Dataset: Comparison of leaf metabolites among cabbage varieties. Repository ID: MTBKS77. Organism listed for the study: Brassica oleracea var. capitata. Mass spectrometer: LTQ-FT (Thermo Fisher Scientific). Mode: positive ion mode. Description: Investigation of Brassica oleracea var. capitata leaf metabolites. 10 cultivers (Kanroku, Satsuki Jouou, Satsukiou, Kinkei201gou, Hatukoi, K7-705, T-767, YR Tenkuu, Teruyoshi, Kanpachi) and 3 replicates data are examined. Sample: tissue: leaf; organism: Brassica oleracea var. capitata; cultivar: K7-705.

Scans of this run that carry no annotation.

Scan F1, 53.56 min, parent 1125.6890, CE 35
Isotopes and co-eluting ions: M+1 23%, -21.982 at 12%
Tall (>50%) at m/z 1067.629.
Medium (15-50%) at m/z 1066.536 / 1107.618.
Short (<15%) at m/z 995.616 / 996.579 / 1039.687 / 1097.679 / 1106.574.

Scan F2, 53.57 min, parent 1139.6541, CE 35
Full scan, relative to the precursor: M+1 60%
Tall (>50%) at m/z 1081.591.
Medium (15-50%) at m/z 1121.611.
Short (<15%) at m/z 1010.577 / 1053.723 / 1120.995.

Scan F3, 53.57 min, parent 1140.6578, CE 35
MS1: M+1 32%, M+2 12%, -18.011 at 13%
Tall (>50%) at m/z 1081.641 / 1082.606.
Medium (15-50%) at m/z 1121.630 / 1122.610.
Short (<15%) at m/z 1010.604 / 1011.499 / 1054.713.

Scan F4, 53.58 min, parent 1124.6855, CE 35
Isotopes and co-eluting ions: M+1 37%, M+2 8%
Tall (>50%) at m/z 1065.635 / 1066.649.
Medium (15-50%) at m/z 1105.668 / 1106.654.
Short (<15%) at m/z 994.569 / 995.622 / 1037.695 / 1038.672 / 1095.649 / 1096.762.

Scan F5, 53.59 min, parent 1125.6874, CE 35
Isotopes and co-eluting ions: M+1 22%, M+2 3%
Tall (>50%) at m/z 1066.833 / 1067.669.
Medium (15-50%) at m/z 1066.055 / 1106.644 / 1107.667.
Short (<15%) at m/z 995.765 / 996.664 / 1039.674 / 1097.656.

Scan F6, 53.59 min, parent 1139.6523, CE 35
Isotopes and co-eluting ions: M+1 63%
Tall (>50%) at m/z 1081.542.
Medium (15-50%) at m/z 1121.569.
Short (<15%) at m/z 1010.489 / 1053.517.

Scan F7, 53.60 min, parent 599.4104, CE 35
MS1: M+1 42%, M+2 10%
Tall (>50%) at m/z 221.178 / 581.387.
Medium (15-50%) at m/z 195.139 / 275.300 / 375.424 / 391.330 / 419.404 / 431.315 / 507.359 / 543.234.

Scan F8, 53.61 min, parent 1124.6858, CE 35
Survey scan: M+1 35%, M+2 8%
Tall (>50%) at m/z 1066.624.
Medium (15-50%) at m/z 1065.636 / 1106.626.
Short (<15%) at m/z 995.581 / 1038.654 / 1067.575 / 1096.648 / 1105.768.

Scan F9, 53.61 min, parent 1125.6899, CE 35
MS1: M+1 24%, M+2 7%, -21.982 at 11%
Tall (>50%) at m/z 1066.707 / 1067.645.
Medium (15-50%) at m/z 1066.095 / 1106.638 / 1107.655.
Short (<15%) at m/z 995.677 / 996.706 / 1039.710 / 1096.677.

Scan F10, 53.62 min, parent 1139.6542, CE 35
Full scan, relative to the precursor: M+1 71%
Tall (>50%) at m/z 1081.601.
Medium (15-50%) at m/z 1121.586.
Short (<15%) at m/z 1010.550.

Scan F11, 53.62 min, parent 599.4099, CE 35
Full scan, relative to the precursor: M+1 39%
Tall (>50%) at m/z 221.224 / 419.393 / 581.414.
Medium (15-50%) at m/z 261.202 / 287.104 / 299.281 / 365.349 / 391.304 / 431.424 / 543.304.

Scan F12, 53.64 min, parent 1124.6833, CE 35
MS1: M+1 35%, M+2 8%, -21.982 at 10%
Tall (>50%) at m/z 1065.610 / 1066.607.
Medium (15-50%) at m/z 1105.720 / 1106.671.
Short (<15%) at m/z 994.563 / 995.630 / 1037.652 / 1038.686 / 1095.621 / 1096.688.

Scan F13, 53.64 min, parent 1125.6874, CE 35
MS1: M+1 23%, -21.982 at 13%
Tall (>50%) at m/z 1066.626 / 1067.599.
Medium (15-50%) at m/z 1106.648 / 1107.630.
Short (<15%) at m/z 995.614 / 996.631 / 1039.613 / 1097.690.

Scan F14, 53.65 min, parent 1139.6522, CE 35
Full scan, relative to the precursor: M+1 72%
Tall (>50%) at m/z 1081.588.
Medium (15-50%) at m/z 1121.631.
Short (<15%) at m/z 1010.580 / 1111.669.

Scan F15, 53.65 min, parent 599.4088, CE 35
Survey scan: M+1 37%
Tall (>50%) at m/z 221.123 / 419.302 / 581.420.
Medium (15-50%) at m/z 195.133 / 299.317 / 375.320 / 391.388 / 413.309 / 431.193 / 543.363.

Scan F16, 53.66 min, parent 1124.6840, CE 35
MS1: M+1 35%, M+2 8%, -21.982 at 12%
Tall (>50%) at m/z 1065.654 / 1066.620.
Medium (15-50%) at m/z 1105.648 / 1106.609.
Short (<15%) at m/z 994.564 / 995.689 / 1038.608 / 1096.733.

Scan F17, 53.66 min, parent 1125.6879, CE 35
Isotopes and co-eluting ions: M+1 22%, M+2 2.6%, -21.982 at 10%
Tall (>50%) at m/z 1066.561 / 1067.610.
Medium (15-50%) at m/z 1106.654 / 1107.672.
Short (<15%) at m/z 995.634 / 996.533 / 1038.644 / 1039.589 / 1097.731.

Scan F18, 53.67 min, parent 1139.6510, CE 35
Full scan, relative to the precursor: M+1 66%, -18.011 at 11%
Tall (>50%) at m/z 1081.556.
Medium (15-50%) at m/z 1121.636.
Short (<15%) at m/z 1010.517.

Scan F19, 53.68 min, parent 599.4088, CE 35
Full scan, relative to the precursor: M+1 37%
Tall (>50%) at m/z 221.101 / 419.307 / 581.388.
Medium (15-50%) at m/z 299.108 / 377.277 / 387.392 / 391.377 / 431.328 / 541.482 / 543.403.

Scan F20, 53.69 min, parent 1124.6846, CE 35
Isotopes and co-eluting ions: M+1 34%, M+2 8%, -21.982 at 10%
Tall (>50%) at m/z 1066.619.
Medium (15-50%) at m/z 1065.615 / 1106.609.
Short (<15%) at m/z 994.518 / 995.595 / 1038.665 / 1096.680 / 1105.584.

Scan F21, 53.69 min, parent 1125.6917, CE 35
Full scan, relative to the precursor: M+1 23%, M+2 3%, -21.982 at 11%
Tall (>50%) at m/z 1067.620.
Medium (15-50%) at m/z 1066.555 / 1107.774.
Short (<15%) at m/z 996.619 / 1039.711 / 1097.765 / 1107.099.

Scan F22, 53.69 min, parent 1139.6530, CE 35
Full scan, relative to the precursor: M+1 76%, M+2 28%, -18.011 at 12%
Tall (>50%) at m/z 1081.586.
Medium (15-50%) at m/z 1121.620.
Short (<15%) at m/z 1010.529 / 1111.659.

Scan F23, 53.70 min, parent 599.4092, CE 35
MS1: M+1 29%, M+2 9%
Tall (>50%) at m/z 221.197 / 391.154 / 581.355.
Medium (15-50%) at m/z 299.213 / 317.279 / 387.435 / 419.269 / 431.460 / 507.230 / 543.322.

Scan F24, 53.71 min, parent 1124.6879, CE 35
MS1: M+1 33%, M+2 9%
Tall (>50%) at m/z 1065.703 / 1066.656.
Medium (15-50%) at m/z 1106.625.
Short (<15%) at m/z 994.592 / 995.708 / 1038.701 / 1096.633 / 1105.672.

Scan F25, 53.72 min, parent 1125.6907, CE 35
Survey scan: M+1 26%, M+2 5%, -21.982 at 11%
Tall (>50%) at m/z 1066.595 / 1067.629.
Medium (15-50%) at m/z 1107.647.
Short (<15%) at m/z 995.671 / 996.599 / 1038.617 / 1039.647 / 1097.697 / 1106.604.

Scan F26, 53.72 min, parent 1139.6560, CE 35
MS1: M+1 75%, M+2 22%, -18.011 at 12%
Tall (>50%) at m/z 1081.571.
Medium (15-50%) at m/z 1121.575.
Short (<15%) at m/z 1010.597.

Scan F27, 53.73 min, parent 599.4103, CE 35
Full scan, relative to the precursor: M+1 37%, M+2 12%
Tall (>50%) at m/z 221.060 / 581.444.
Medium (15-50%) at m/z 181.206 / 233.227 / 259.260 / 377.335 / 391.310 / 419.341 / 431.479.
Short (<15%) at m/z 207.237.

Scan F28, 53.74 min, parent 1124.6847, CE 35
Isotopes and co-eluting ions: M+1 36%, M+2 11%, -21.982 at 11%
Tall (>50%) at m/z 1065.648 / 1066.612.
Medium (15-50%) at m/z 1105.797 / 1106.660.
Short (<15%) at m/z 994.581 / 995.616 / 1038.603 / 1096.735.

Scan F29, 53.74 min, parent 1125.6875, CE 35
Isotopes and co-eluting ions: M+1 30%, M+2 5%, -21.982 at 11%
Tall (>50%) at m/z 1066.601 / 1067.651.
Medium (15-50%) at m/z 1106.613 / 1107.632.
Short (<15%) at m/z 995.667 / 996.665 / 1038.693 / 1096.582.

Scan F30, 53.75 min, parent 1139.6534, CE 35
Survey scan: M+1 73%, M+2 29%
Tall (>50%) at m/z 1081.519.
Medium (15-50%) at m/z 1121.604.
Short (<15%) at m/z 1010.545 / 1053.558.
